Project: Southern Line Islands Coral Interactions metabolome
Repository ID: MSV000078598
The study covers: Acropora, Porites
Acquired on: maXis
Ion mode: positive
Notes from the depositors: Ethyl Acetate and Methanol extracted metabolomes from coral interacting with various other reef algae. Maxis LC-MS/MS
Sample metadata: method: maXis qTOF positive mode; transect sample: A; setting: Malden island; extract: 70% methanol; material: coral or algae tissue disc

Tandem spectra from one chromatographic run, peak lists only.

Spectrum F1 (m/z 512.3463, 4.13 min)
> 30 %: 171.1140,230.1558,240.1848,284.1960
10–30 %: 120.0787,157.1339,183.1112,187.1952,189.1309,195.1644,196.8363,213.1486,227.1807,239.1754,260.1552,267.1876,284.2454,291.9646,321.1986,402.0252,445.8345,486.2441

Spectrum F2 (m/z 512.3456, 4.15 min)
> 30 %: 129.0547,129.0977,143.1147,164.9326,171.1143,172.1151,188.9201,213.9238,229.0851,255.1235,266.1929,275.0956,279.1177,308.2372,321.0273,338.1568,379.1811,416.4185,427.1893,453.2106,470.2184,507.7269

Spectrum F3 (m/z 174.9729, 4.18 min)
> 30 %: 138.9509,156.9619,157.9596,174.9709
10–30 %: 109.1038,112.9943,116.9292,120.9578,123.0683,124.9701,128.1067,138.9296,139.9473,152.9554,155.9831,157.0838,158.0756,166.9527
≤ 10 %: 117.0735,156.0030

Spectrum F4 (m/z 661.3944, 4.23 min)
> 30 %: 167.0867,185.0880,258.1430,266.1540,285.1644,374.1518,383.2187,401.2386,402.2447,489.7747,501.4589,511.2401,550.8336
10–30 %: 157.0990,173.0878,182.0757,233.1578,284.1782,286.0905,401.1836,535.7473,567.3516

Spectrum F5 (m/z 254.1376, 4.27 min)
> 30 %: 101.9511,136.9872,140.0629,152.0241,153.0196,176.0753,182.9415,199.9115,201.9427,202.9112,203.1154,207.1404,208.9346,212.9169,214.9498,216.9389,217.9218,224.0998,225.9120,234.9494,234.9708,235.9500

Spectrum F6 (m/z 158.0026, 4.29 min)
> 30 %: 97.9576,101.9510,106.9628,115.9678,116.0636,116.9272,116.9724,133.9802,134.9379,145.0026,146.0880
10–30 %: 104.9225,134.0031

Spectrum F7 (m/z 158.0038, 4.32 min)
> 30 %: 103.0540,106.9937,116.9338,116.9745,118.0425,118.9242,121.0608,124.9708,131.0862,133.9792,134.0215,134.9748,138.9525,141.0562,141.9724,153.0269

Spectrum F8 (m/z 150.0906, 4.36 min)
> 30 %: 104.0049,106.0645,107.0755,116.9443,133.0830,136.0683
10–30 %: 100.0109,108.0854

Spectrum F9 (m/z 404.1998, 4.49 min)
> 30 %: 104.0740,140.9569,144.0790,145.0122,167.0943,171.1111,171.9113,182.0917,212.9582,234.0794,234.1923,270.1136,273.1675,274.9204,283.1296,297.1016,297.1633,301.1350,304.9263,319.1859,345.1167,382.8911

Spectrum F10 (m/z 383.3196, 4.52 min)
> 30 %: 97.0727,112.0907,119.0871,125.0614,138.1098,148.1012,149.0206,162.0492,163.0846,166.1310,247.2032,284.2183,285.2404,297.1978,299.2376,299.2653,310.2251,332.0358,341.2233,355.2735,358.0852,383.3176

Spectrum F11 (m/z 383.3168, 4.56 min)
> 30 %: 271.2073,299.8870,383.3148
10–30 %: 159.1160,166.8552,167.0661,170.0999,176.1306,178.0455,186.8221,188.1302,227.1460,231.1866,242.1907,252.1249,259.2152,285.2325,292.2127,299.2462,332.0938,355.2735,369.1405

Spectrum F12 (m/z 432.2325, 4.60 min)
> 30 %: 329.1658
10–30 %: 132.0930,139.0000,149.0934,155.0871,157.0863,159.0883,162.0542,204.0778,211.0368,226.1511,233.0937,244.1800,254.8817,261.2088,301.1323,325.4030,330.1670,348.9764,353.4112,382.9104,388.2466

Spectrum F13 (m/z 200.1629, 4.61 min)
> 30 %: 80.9092,120.9525,122.9504,128.9529,134.9424,137.0173,138.0326,138.9545,139.9523,140.9473,140.9549,140.9596,147.0831,151.0366,156.9654,173.1059,174.9741,176.9850,177.0482
10–30 %: 121.9669,158.0081,158.9552

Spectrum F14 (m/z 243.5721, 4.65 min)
> 30 %: 108.0958,109.9829,116.9530,124.1305,140.1445,158.0732,160.9539,171.0902,179.9921,180.1737,183.1702,190.9909,200.9509,202.1207,214.1187,226.1728,233.1545
10–30 %: 117.8954,141.1460,193.1010,200.9143,231.0290

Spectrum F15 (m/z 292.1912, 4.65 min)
> 30 %: 181.0717,194.0808,292.1917
10–30 %: 92.0588,123.0694,137.0839,141.0443,150.0868,151.0953,164.0729,166.0488,169.0812,175.0571,180.0615,186.0692,194.9140,212.9495,227.1339,230.0528,254.9326,262.1136,280.0759

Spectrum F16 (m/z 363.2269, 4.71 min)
> 30 %: 95.8593,122.8787,234.1837,235.1860,288.7189,292.1243,345.2722
10–30 %: 102.0556,140.1409,151.0098,154.0529,206.8940,208.1814,226.1821,232.9238,253.1151,260.9229,292.2264,303.7667,303.9298,315.0747,320.8667

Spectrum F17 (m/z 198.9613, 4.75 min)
> 30 %: 104.9081,112.9921,114.9615,116.9292,118.9241,120.9522,122.9496,134.9446,138.9532,139.0750,139.9660,140.9590,141.9510,150.9533,156.9654,157.9640,174.9798,175.9693,175.9983,176.9554,176.9793
10–30 %: 150.9900

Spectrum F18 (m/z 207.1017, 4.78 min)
> 30 %: 104.0558,117.0671,120.9557,126.9537,126.9739,131.0019,140.9971,142.0578,144.0933,150.9486,151.0097,156.9816,157.0016,157.0190,158.9977,159.9682,162.0618,174.9873,182.0299,183.9792,189.0403,192.9489

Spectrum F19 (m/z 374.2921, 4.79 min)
> 30 %: 107.0858,109.9976,111.0837,112.0107,123.0663,137.0338,149.0692,154.0208,165.0272,172.9386,177.1631,181.1191,198.0220,234.1827,252.9125,263.1440,277.0898,292.2231,297.2096,309.8502,321.8908,350.3837

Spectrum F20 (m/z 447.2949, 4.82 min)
> 30 %: 447.2937
≤ 10 %: 95.0872,217.9834,221.1153,222.0545,253.1309,256.1641,271.0828,283.9466,306.1720,319.2359,320.2529,326.8914,329.1689,337.9554,346.1900,347.1672,364.8398,380.9893,387.1404,391.2199,445.2335

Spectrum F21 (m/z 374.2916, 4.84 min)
> 30 %: 163.1099,234.1846
10–30 %: 102.0917,125.0569,129.1021,131.0451,152.0755,202.9847,217.1143,228.9463,232.1405,235.1873,245.2075,254.8658,260.2021,263.1554,276.8907,309.1251,311.8817,312.2368,351.6624,372.1867

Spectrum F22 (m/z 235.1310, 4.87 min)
> 30 %: 80.0131,91.0514,104.9583,120.0774,123.0287,123.0672,123.1126,125.0258,129.0773,133.0028,134.0676,136.0763,138.0343,143.0464,156.9691,161.9631,164.1105,172.0392,173.0248,188.9227,195.1022,222.9451

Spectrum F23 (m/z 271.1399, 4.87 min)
> 30 %: 95.0115,107.0843,110.9913,152.9481,153.1009,179.9628,183.0760,187.2141,189.1115,191.9136,197.1071,206.9111,216.0833,224.9138,235.1311,244.1311,257.0918
10–30 %: 47.0350,158.9578,174.0316,251.0956,254.0912

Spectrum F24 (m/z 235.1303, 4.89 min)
> 30 %: 62.9901,77.9630,94.0806,98.0206,123.0662,136.0754,139.0446,146.9721,156.9716,157.9081,158.9829,164.0187,168.0630,170.9705,177.0059,190.9580,191.0542,193.9482,198.9296,210.9270,211.9950,217.1524

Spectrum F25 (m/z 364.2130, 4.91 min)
> 30 %: 234.1826
10–30 %: 105.0714,151.1027,235.1876,236.1945,337.0267,364.2117
≤ 10 %: 113.0240,137.0850,140.1405,149.0959,177.1278,253.0264,268.8068,272.8980,310.8915,316.2238,316.9853,319.2145,320.2146,346.1990,348.2186

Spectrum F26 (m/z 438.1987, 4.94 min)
> 30 %: 121.0326,165.0837,184.0876,196.1111,217.0708,261.1355,270.1239,289.1761,299.1504,317.1630,325.8240,332.8710,346.1868,354.9328,361.1998,392.2487,404.2475,438.2037
10–30 %: 142.1079,223.9570,257.1338,271.1684

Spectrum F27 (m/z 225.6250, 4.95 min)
> 30 %: 99.9714,101.9505,107.0927,125.0661,127.0313,128.8741,132.0819,135.0815,138.9624,143.9264,143.9570,144.0578,145.9611,151.0174,166.9557,174.9834,183.9526,184.9684,186.1049,202.9823,216.0720,219.0605

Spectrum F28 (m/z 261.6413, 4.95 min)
> 30 %: 101.0048,127.0320,133.1040,143.0799,145.0292,149.0863,160.9744,174.0949,177.8838,178.9171,190.0490,191.1293,193.0764,201.9200,203.0502,215.1834,218.9308,220.1711,224.1327,231.0475,244.1401,244.9378

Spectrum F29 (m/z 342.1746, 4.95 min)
> 30 %: 132.0993,150.0868,164.1070,220.1704,240.2312,260.1992,342.1744
10–30 %: 95.0854,124.0420,137.0968,144.1126,150.1185,178.1213,206.1597,219.0457,225.1708,235.1931,261.2008,271.1617,277.0866,299.1640,339.1349

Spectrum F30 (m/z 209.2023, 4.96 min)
> 30 %: 96.0662,104.9593,121.0935,129.0706,132.8721,138.9726,176.9824,209.2011
10–30 %: 92.0590,95.0602,100.9548,124.9659,127.0279,130.0834,130.9634,137.9767,146.0689,152.9951,156.9694,156.9868,158.9706,163.9680

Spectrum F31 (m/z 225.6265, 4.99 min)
> 30 %: 95.0833,99.9593,100.9907,109.0706,109.1020,111.9685,123.0839,127.0311,129.0660,138.9696,141.0775,143.0774,152.1860,154.0775,172.1098,180.0696,184.9708,186.1019,187.0044,193.0762,211.9429,220.0688

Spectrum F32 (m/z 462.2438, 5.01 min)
> 30 %: 213.1629,319.2392,337.2523,412.2864
10–30 %: 133.0958,135.0800,145.1439,147.1175,154.9234,163.1097,175.1201,199.1502,209.1328,251.0385,253.1970,277.1057,293.2220,295.2424,330.2171,336.8946,350.2190,388.2048

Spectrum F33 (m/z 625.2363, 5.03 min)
> 30 %: 209.1965,277.1457,481.1777,491.3830,523.2437,623.6813,625.2307
10–30 %: 139.0728,164.1155,181.0430,258.2034,306.1542,313.1519,323.1808,371.1966,415.9916,435.8048,437.2005,494.6666,510.2776,568.9639,621.4069

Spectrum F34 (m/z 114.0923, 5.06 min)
> 30 %: 114.0675,114.0922

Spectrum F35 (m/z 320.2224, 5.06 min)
> 30 %: 107.0876,111.0417,115.0517,119.0068,119.0915,123.0729,133.0651,135.0790,138.0561,139.0518,143.0817,162.0898,204.0724,206.1516,220.1043,237.1162,253.1436,257.9607,291.8591,300.1871,318.2053,320.2206

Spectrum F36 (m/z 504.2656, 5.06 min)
> 30 %: 154.0505,251.9891,252.1376,276.1959,276.8214,290.8060,331.9742,332.3697,364.9099,423.1592,504.2647
10–30 %: 115.0730,251.1778,263.1169,263.1783,264.8600,331.6552,333.6772,335.1476,342.1543,371.6535,421.8828

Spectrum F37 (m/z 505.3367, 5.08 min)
> 30 %: 505.3357
≤ 10 %: 143.0465,175.1126,185.1015,204.1834,235.1283,251.1842,277.1329,283.1726,325.1630,341.9703,348.7836,362.8316,367.1664,373.1631,379.2200,386.2208,387.1876,393.1909,397.0642,410.8406,487.2496

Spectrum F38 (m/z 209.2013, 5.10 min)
> 30 %: 95.0598,96.0690,107.9098,109.0021,109.0754,111.0480,117.0672,118.9634,120.9507,121.1003,122.9692,124.0109,132.9134,140.9617,144.0815,152.9532,157.1040,158.9720,171.1217,200.0156,205.0403,209.1994

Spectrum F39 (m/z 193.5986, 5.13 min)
> 30 %: 109.0998,127.0345,143.0871,148.0624,155.0277,171.0904,185.0500
10–30 %: 98.9866,105.0061,110.0373,115.0559,115.9607,125.0192,126.0204,128.0145,135.0512,137.0966,144.0873,157.0987,163.0363,171.1138,181.0512

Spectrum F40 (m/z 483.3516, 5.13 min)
> 30 %: 115.0538,158.0811,159.1160,227.1359,235.0611,241.1851,337.2546,338.2500,412.2812,413.2836,430.3048
10–30 %: 117.0930,137.0687,216.9268,222.1286,236.0616,309.2478,321.2697,340.1360,373.3744,380.2941,411.3206

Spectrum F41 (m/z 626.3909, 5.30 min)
> 30 %: 104.1079,209.2014,437.2028,626.3881
10–30 %: 121.0280,133.0717,174.1393,205.1228,279.1041,284.0975,371.1854,388.3042,403.1391,408.1700,434.4641,438.1892,454.2109,495.7654,503.1045,511.3973,519.0231,595.2440

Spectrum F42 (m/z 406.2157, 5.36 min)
> 30 %: 209.1021,303.1514,304.1555
10–30 %: 112.8484,122.9404,127.0340,129.0298,147.0976,164.0365,183.0926,189.0130,199.0286,204.1433,245.1764,268.9601,272.0864,285.1424,290.2528,342.8613,349.1588,362.2120,404.2867

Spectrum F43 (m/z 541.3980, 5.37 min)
> 30 %: 108.0855,115.0751,119.0958,165.0834,177.1384,261.1189,267.1158,291.0523,311.1898,371.9603,384.1333,386.4747,391.1961,395.4632,420.6692,424.4701,431.9205,432.4957,437.1984,438.2065,503.9351,524.3534

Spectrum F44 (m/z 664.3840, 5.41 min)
> 30 %: 437.1922,438.1968
10–30 %: 174.0602,439.2029,471.8717
≤ 10 %: 251.1267,251.1519,261.1442,269.1718,279.1036,350.0104,406.8031,410.6822,423.6783,428.0938,434.1812,435.2685,437.1099,439.1175,537.5441,602.3781,654.5069

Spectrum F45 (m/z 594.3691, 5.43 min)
> 30 %: 92.0758,98.0598,104.1102,119.0824,122.0238,135.0485,178.0902,193.1033,250.1794,286.0492,289.1105,316.8852,347.1488,358.2010,367.1476,367.1728,379.1373,383.1668,413.0610,437.1950,482.8776,594.3642

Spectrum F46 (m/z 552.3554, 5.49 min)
> 30 %: 104.1077,133.1086,140.0667,153.0616,183.1194,190.1698,196.0414,199.0627,213.1242,236.1520,249.1193,279.0848,294.1113,294.1796,306.1584,312.1320,315.1952,338.1791,401.9537,429.3729,534.3500,552.3560

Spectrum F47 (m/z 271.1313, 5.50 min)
> 30 %: 104.0702,105.0042,110.9790,119.0200,131.0773,132.0750,138.1241,139.1154,143.0847,144.0793,145.0988,148.0571,164.0241,168.0840,171.0203,174.9864,183.0871,186.1022,197.1065,204.0613,242.9226,269.1995

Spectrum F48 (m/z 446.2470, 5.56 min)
> 30 %: 116.0657,127.0325,143.0297,178.1118,179.0427,187.0280,198.0929,214.1216,225.1794,233.0614,245.0792,261.1060,269.2081,300.1419,311.1588,312.1469,327.1521,328.9383,343.1858,345.1677,355.1417,391.1802

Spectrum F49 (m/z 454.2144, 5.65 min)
> 30 %: 367.1428,380.1747
10–30 %: 99.0501,161.0932,185.0963,212.1375,239.0913,255.1143,258.1369,265.3269,279.2644,304.9200,332.3011,350.1308,352.1560,362.1674,368.1445,370.1646,381.1852,382.1978,411.1396,434.2450

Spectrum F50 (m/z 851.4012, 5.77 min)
> 30 %: 437.1927,438.1949
10–30 %: 119.0915,223.1265,235.1007,260.2000,281.1197,342.1653,395.2694,437.0651,439.1938,441.2005,441.2486,466.8106,583.1615,649.3452,780.0930
≤ 10 %: 221.0709,279.1310,385.1926,769.8815,808.0185

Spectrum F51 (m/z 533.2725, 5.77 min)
> 30 %: 533.2700
10–30 %: 99.9852,125.0592,132.1091,135.0859,179.0775,244.0590,276.0901,279.1016,293.1015,301.1085,331.1176,349.1701,371.2162,385.2043,393.1868,409.0955,409.7318,437.1608,437.1900,503.9488,517.7635

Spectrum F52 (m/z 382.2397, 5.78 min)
> 30 %: 103.0537,107.0514,131.0494,234.1854,380.3058,382.2426
10–30 %: 107.0905,117.0701,121.0611,136.0874,150.9731,155.0401,158.0058,167.0918,172.0837,174.0706,193.1039,255.0631,277.1758,286.9664,303.1461,369.2783

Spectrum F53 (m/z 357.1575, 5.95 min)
> 30 %: 121.1043,156.0356,195.1044,219.0501,228.0531,276.1290,293.0489,311.0669,357.1536
10–30 %: 119.0840,145.0982,161.0243,163.1463,186.0960,215.1388,225.1133,227.0945,275.0914,277.1363,298.8428,301.1076,339.1631

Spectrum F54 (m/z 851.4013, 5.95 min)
> 30 %: 437.1919
10–30 %: 438.1959,439.1939
≤ 10 %: 168.1685,190.2075,194.0892,226.0340,233.1206,253.1049,291.0903,294.2125,381.0076,399.8877,436.2732,436.9980,437.3553,439.0510,441.7419,609.6389,613.6063,648.9022,654.1705

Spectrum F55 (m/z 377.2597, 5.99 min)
> 30 %: 144.0813,234.1855,235.1869
10–30 %: 117.0683,133.0371,143.0784,145.0821,338.1233
≤ 10 %: 98.9766,102.1017,105.0671,116.0592,118.0662,125.0947,158.1031,166.1487,173.0037,201.0863,205.0826,271.1709,311.1263,337.1322

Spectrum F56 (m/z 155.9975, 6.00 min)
> 30 %: 96.0814,101.0366,103.0531,107.9613,115.0529,124.0728,125.0279,145.0720
10–30 %: 88.1015,119.0153,127.0523

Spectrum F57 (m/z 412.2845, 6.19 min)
> 30 %: 115.0512,133.0660,135.0856,157.0960
10–30 %: 119.0859,122.9688,134.1181,158.9826,189.0044,192.0952,194.0116,197.1369,207.0596,209.1728,217.1373,246.2117,249.1686,253.0511,279.0970,282.1043,315.1834,318.1940

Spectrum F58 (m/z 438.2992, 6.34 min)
> 30 %: 98.9855,129.0750,135.0775,137.0849,179.1440,181.1690,195.0586,209.1359,210.1845,221.8921,223.1770,231.0792,237.1173,237.1437,244.9958,283.1489,285.2426,291.2065,301.1567,316.6841,318.1790,371.1892

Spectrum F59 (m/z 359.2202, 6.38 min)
> 30 %: 95.0871,104.0658,109.8848,116.9787,117.0727,119.0826,123.1478,127.0321,131.0896,133.1044,138.9694,140.9817,156.0974,174.1049,174.9411,178.1515,202.0498,206.0557,207.0340,210.9760,211.1032,296.8441

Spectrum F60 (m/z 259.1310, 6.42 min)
> 30 %: 96.9928,107.0885,108.0897,118.9222,131.0885,135.9223,136.9290,138.9345,142.0389,144.9308,149.0328,149.1105,154.9373,162.9485,172.9516,184.1144,192.0461,198.9641,202.1605,210.0840,213.1327,245.1080

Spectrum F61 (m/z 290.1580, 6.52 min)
> 30 %: 103.0591,105.0713,113.1001,115.0516,116.0657,117.0649,119.0849,134.0906,142.0722,155.0797,158.1082,165.0015,172.1175,205.0828,210.9993,211.1467,216.0773,227.1099,231.1318,247.0310,248.1490,288.2660

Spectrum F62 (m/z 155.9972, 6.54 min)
> 30 %: 91.0533,98.9806,115.0537,128.0618,129.0754,141.0680,142.0792

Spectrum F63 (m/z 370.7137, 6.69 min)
> 30 %: 117.0691,135.1158,137.1274,175.1085,210.9673,223.0994,250.0557,258.2754,266.0139,280.0824,294.2086,302.0758,304.2764,317.1975,328.7252,331.2488,332.2624,339.1816,350.2787,351.2839,368.2687,369.2055
